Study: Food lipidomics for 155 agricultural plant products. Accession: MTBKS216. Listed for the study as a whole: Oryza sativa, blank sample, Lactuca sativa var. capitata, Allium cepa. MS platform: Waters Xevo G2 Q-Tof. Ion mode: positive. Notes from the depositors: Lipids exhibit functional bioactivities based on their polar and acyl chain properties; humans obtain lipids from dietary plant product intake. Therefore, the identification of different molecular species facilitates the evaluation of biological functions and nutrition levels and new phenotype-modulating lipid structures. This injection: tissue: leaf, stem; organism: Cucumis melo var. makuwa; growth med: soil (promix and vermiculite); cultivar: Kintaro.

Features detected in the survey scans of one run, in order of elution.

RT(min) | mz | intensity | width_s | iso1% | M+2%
7.31 | 876.778 | 5.8e2 | 3 | - | -
7.31 | 1469.038 | 5.8e2 | 3 | - | -
7.31 | 542.470 | 5.4e2 | 4 | - | -
7.31 | 565.553 | 5.0e2 | 4 | - | -
7.31 | 1022.313 | 4.8e2 | 2 | - | -
7.31 | 882.756 | 4.4e2 | 3 | - | -
7.32 | 1023.298 | 8.4e2 | 2 | - | -
7.33 | 757.561 | 5.3e2 | 6 | - | -
7.33 | 693.447 | 5.0e2 | 7 | - | -
7.33 | 427.385 | 4.2e2 | 2 | - | -
7.33 | 199.171 | 3.6e2 | 9 | - | -
7.33 | 1021.297 | 7.5e2 | 4 | - | -
7.33 | 714.492 | 5.9e2 | 9 | - | -
7.33 | 759.551 | 5.1e2 | 4 | 30 | -
7.33 | 898.738 | 3.6e2 | 3 | - | -
7.34 | 873.592 | 7.5e2 | 4 | - | -
7.34 | 985.290 | 5.6e2 | 2 | - | -
7.34 | 915.534 | 5.2e2 | 4 | 103 | -
7.34 | 1038.906 | 4.9e2 | 9 | - | -
7.34 | 535.504 | 4.8e2 | 1 | - | -
7.34 | 608.594 | 4.8e2 | 4 | - | -
7.34 | 926.749 | 4.1e2 | 4 | - | -
7.34 | 907.754 | 3.4e2 | 1 | - | -
7.34 | 752.658 | 5.9e2 | 2 | - | -
7.34 | 781.560 | 5.2e2 | 3 | - | -
7.34 | 710.493 | 4.0e2 | 6 | - | -
7.34 | 711.466 | 3.6e2 | 3 | - | -
7.35 | 873.580 | 1.1e3 | 13 | 32 | -
7.35 | 715.499 | 4.4e2 | 8 | - | -
7.35 | 759.575 | 4.1e2 | 3 | - | -
7.35 | 1470.024 | 4.0e2 | 3 | - | -
7.35 | 895.535 | 3.7e2 | 2 | - | -
7.35 | 465.503 | 1.4e3 | 5 | - | -
7.35 | 534.422 | 8.0e2 | 8 | - | -
7.36 | 170.129 | 1.2e3 | 16 | - | -
7.36 | 907.524 | 5.0e2 | 4 | - | -
7.36 | 892.531 | 4.7e2 | 3 | - | -
7.36 | 125.111 | 3.7e2 | 2 | - | -
7.36 | 409.378 | 3.4e2 | 6 | - | -
7.36 | 541.466 | 7.4e2 | 2 | - | -
7.36 | 716.527 | 6.7e2 | 3 | - | -
7.36 | 466.500 | 5.2e2 | 4 | - | -
7.36 | 543.485 | 4.2e2 | 5 | - | -
7.36 | 927.755 | 3.8e2 | 3 | - | -
7.36 | 1466.993 | 3.7e2 | 4 | - | -
7.37 | 894.547 | 1.1e3 | 16 | - | -
7.37 | 712.488 | 1.1e3 | 10 | - | -
7.37 | 690.516 | 8.9e2 | 4 | - | -
7.37 | 909.778 | 8.7e2 | 2 | - | -
7.37 | 171.150 | 5.8e2 | 11 | - | -
7.37 | 507.539 | 4.1e2 | 5 | - | -
7.38 | 540.468 | 1.4e3 | 4 | - | -
7.38 | 207.161 | 6.4e2 | 10 | - | -
7.38 | 279.151 | 3.8e2 | 5 | - | -
7.38 | 747.611 | 3.4e2 | 4 | - | -
7.38 | 542.478 | 4.9e2 | 1 | - | -
7.38 | 936.766 | 4.4e2 | 5 | - | -
7.38 | 552.428 | 3.8e2 | 5 | - | -
7.39 | 893.549 | 1.1e3 | 8 | - | -
7.39 | 482.520 | 4.0e2 | 3 | - | -
7.39 | 199.165 | 3.3e2 | 8 | - | -
7.40 | 616.549 | 9.8e2 | 5 | - | -
7.40 | 782.574 | 5.8e2 | 4 | - | -
7.40 | 752.686 | 3.7e2 | 8 | - | -
7.40 | 760.591 | 3.5e2 | 8 | - | -
7.41 | 920.316 | 1.2e3 | 4 | 72 | -
7.41 | 714.500 | 7.9e2 | 6 | - | -
7.41 | 1038.871 | 4.9e2 | 11 | - | -
7.41 | 915.782 | 3.7e2 | 3 | - | -
7.41 | 622.621 | 3.4e2 | 4 | - | -
7.42 | 616.570 | 1.5e3 | 3 | - | -
7.42 | 170.128 | 9.7e2 | 12 | - | -
7.42 | 921.297 | 7.2e2 | 3 | - | -
7.44 | 759.588 | 3.6e2 | 6 | - | -
7.46 | 1024.839 | 7.1e2 | 10 | - | -
7.46 | 1023.830 | 5.3e2 | 5 | - | -
7.46 | 1470.022 | 4.0e2 | 8 | - | -
7.46 | 768.705 | 3.7e2 | 9 | - | -
7.48 | 906.751 | 1.5e3 | 5 | 38 | -
7.48 | 825.763 | 1.3e3 | 8 | - | -
7.48 | 750.683 | 1.2e3 | 8 | - | -
7.48 | 812.761 | 1.1e3 | 5 | - | -
7.48 | 926.754 | 7.7e2 | 8 | - | -
7.48 | 716.516 | 6.9e2 | 10 | - | -
7.48 | 964.797 | 6.5e2 | 6 | - | -
7.48 | 939.751 | 4.3e2 | 7 | - | -
7.51 | 751.695 | 1.5e3 | 5 | - | -
7.51 | 826.775 | 1.4e3 | 8 | 74 | -
7.51 | 391.336 | 1.2e3 | 7 | - | -
7.51 | 740.679 | 7.2e2 | 10 | - | -
7.51 | 1050.877 | 5.6e2 | 10 | - | -
7.51 | 338.342 | 4.8e2 | 5 | - | -
7.51 | 577.560 | 3.8e2 | 8 | - | -
7.53 | 548.549 | 1.0e3 | 5 | - | -
7.53 | 534.418 | 9.7e2 | 11 | - | -
7.53 | 855.724 | 8.6e2 | 8 | - | -
7.53 | 203.178 | 8.3e2 | 8 | - | -
7.53 | 714.510 | 8.0e2 | 4 | - | -
7.53 | 778.685 | 4.7e2 | 5 | - | -
7.53 | 564.524 | 3.5e2 | 4 | - | -
7.55 | 409.380 | 1.6e3 | 4 | 27 | -
7.55 | 595.492 | 9.4e2 | 4 | - | -
7.55 | 778.531 | 8.6e2 | 9 | - | -
7.55 | 759.573 | 6.7e2 | 13 | - | -
7.55 | 1464.967 | 4.7e2 | 9 | - | -
7.55 | 711.484 | 3.8e2 | 29 | - | -
7.55 | 301.215 | 3.5e2 | 10 | - | -
7.56 | 829.709 | 1.5e3 | 4 | - | -
7.56 | 916.804 | 1.5e3 | 6 | 44 | -
7.56 | 171.150 | 1.0e3 | 16 | - | -
7.56 | 880.721 | 8.6e2 | 5 | - | -
7.56 | 183.147 | 8.6e2 | 8 | - | -
7.56 | 746.677 | 6.4e2 | 5 | 43 | -
7.56 | 781.558 | 6.0e2 | 10 | - | -
7.56 | 645.344 | 5.6e2 | 7 | - | -
7.56 | 881.750 | 4.3e2 | 8 | - | -
7.56 | 926.773 | 3.8e2 | 4 | - | -
7.57 | 782.639 | 1.6e3 | 6 | 65 | -
7.57 | 918.749 | 1.1e3 | 4 | 68 | -
7.57 | 427.379 | 6.3e2 | 9 | - | -
7.57 | 891.552 | 6.0e2 | 10 | - | -
7.57 | 643.350 | 4.9e2 | 6 | - | -
7.57 | 129.104 | 4.8e2 | 16 | - | -
7.57 | 241.196 | 3.6e2 | 5 | - | -
7.58 | 595.452 | 6.6e2 | 4 | - | -
7.58 | 881.708 | 6.4e2 | 5 | - | -
7.58 | 844.729 | 3.4e2 | 4 | - | -
7.59 | 782.648 | 1.6e3 | 7 | 67 | -
7.59 | 766.679 | 1.3e3 | 7 | - | -
7.59 | 551.415 | 7.3e2 | 3 | - | -
7.59 | 768.692 | 4.0e2 | 5 | - | -
7.59 | 639.480 | 3.9e2 | 3 | - | -
7.59 | 512.578 | 3.8e2 | 2 | - | -
7.60 | 756.552 | 1.4e3 | 31 | - | -
7.60 | 780.553 | 9.2e2 | 21 | - | -
7.60 | 778.543 | 6.4e2 | 14 | - | -
7.60 | 716.523 | 4.9e2 | 14 | - | -
7.60 | 151.122 | 4.3e2 | 15 | - | -
7.60 | 335.271 | 4.2e2 | 15 | - | -
7.60 | 1446.009 | 4.1e2 | 4 | - | -
7.60 | 699.532 | 3.8e2 | 6 | - | -
7.61 | 996.852 | 5.9e2 | 4 | - | -
7.61 | 137.133 | 5.8e2 | 12 | - | -
7.61 | 895.549 | 4.7e2 | 8 | - | -
7.61 | 757.541 | 3.4e2 | 9 | - | -
7.62 | 445.382 | 1.4e3 | 11 | - | -
7.62 | 188.958 | 1.3e3 | 9 | - | -
7.62 | 754.692 | 1.2e3 | 9 | - | -
7.62 | 710.473 | 1.1e3 | 10 | - | -
7.62 | 689.493 | 1.1e3 | 13 | - | -
7.62 | 712.490 | 1.1e3 | 9 | 55 | -
7.62 | 190.958 | 1.1e3 | 12 | - | -
7.62 | 269.226 | 7.1e2 | 12 | - | -
7.62 | 543.493 | 7.0e2 | 11 | - | -
7.62 | 767.686 | 5.6e2 | 9 | - | -
7.62 | 755.685 | 5.2e2 | 5 | - | -
7.62 | 643.422 | 4.2e2 | 10 | - | -
7.62 | 908.507 | 4.1e2 | 9 | - | -
7.62 | 112.113 | 3.4e2 | 6 | - | -
7.63 | 758.575 | 1.3e3 | 9 | - | -
7.63 | 170.131 | 1.1e3 | 10 | - | -
7.63 | 413.321 | 9.2e2 | 5 | - | -
7.63 | 630.576 | 6.8e2 | 9 | - | -
7.63 | 757.561 | 6.1e2 | 17 | - | -
7.63 | 139.125 | 6.1e2 | 9 | - | -
7.63 | 443.363 | 5.0e2 | 7 | - | -
7.63 | 409.391 | 5.0e2 | 9 | - | -
7.63 | 715.508 | 4.4e2 | 13 | - | -
7.63 | 279.213 | 4.4e2 | 4 | - | -
7.63 | 573.490 | 4.4e2 | 37 | - | -
7.63 | 580.425 | 4.3e2 | 13 | - | -
7.63 | 569.440 | 4.3e2 | 8 | - | -
7.63 | 1543.212 | 3.8e2 | 13 | - | -
7.65 | 764.632 | 1.6e3 | 13 | - | -
7.65 | 147.931 | 1.6e3 | 11 | - | -
7.65 | 690.506 | 1.3e3 | 34 | - | -
7.65 | 597.439 | 9.2e2 | 7 | - | -
7.65 | 748.613 | 5.7e2 | 9 | - | -
7.65 | 457.379 | 5.6e2 | 13 | - | -
7.65 | 597.486 | 4.1e2 | 9 | - | -
7.65 | 575.505 | 3.7e2 | 9 | - | -
7.65 | 325.288 | 3.7e2 | 9 | - | -
7.68 | 1058.271 | 9.9e2 | 6 | - | -
7.68 | 596.470 | 7.5e2 | 7 | - | -
7.68 | 693.447 | 6.7e2 | 18 | - | -
7.68 | 765.653 | 6.5e2 | 10 | - | -
7.68 | 392.337 | 5.9e2 | 9 | - | -
7.70 | 882.755 | 1.0e3 | 5 | - | -
7.70 | 724.718 | 6.6e2 | 7 | - | -
7.73 | 952.777 | 6.7e2 | 14 | - | -
7.73 | 671.468 | 5.6e2 | 13 | - | -
7.73 | 998.832 | 5.1e2 | 6 | 88 | -
7.73 | 338.332 | 5.0e2 | 8 | - | -
7.75 | 900.707 | 1.3e3 | 6 | - | -
7.75 | 942.793 | 7.6e2 | 6 | - | -
7.75 | 765.620 | 6.2e2 | 6 | - | -
7.75 | 895.564 | 5.3e2 | 13 | - | -
7.75 | 874.709 | 5.0e2 | 9 | - | -
7.75 | 1025.848 | 4.6e2 | 12 | - | -
7.77 | 899.724 | 1.3e3 | 8 | - | -
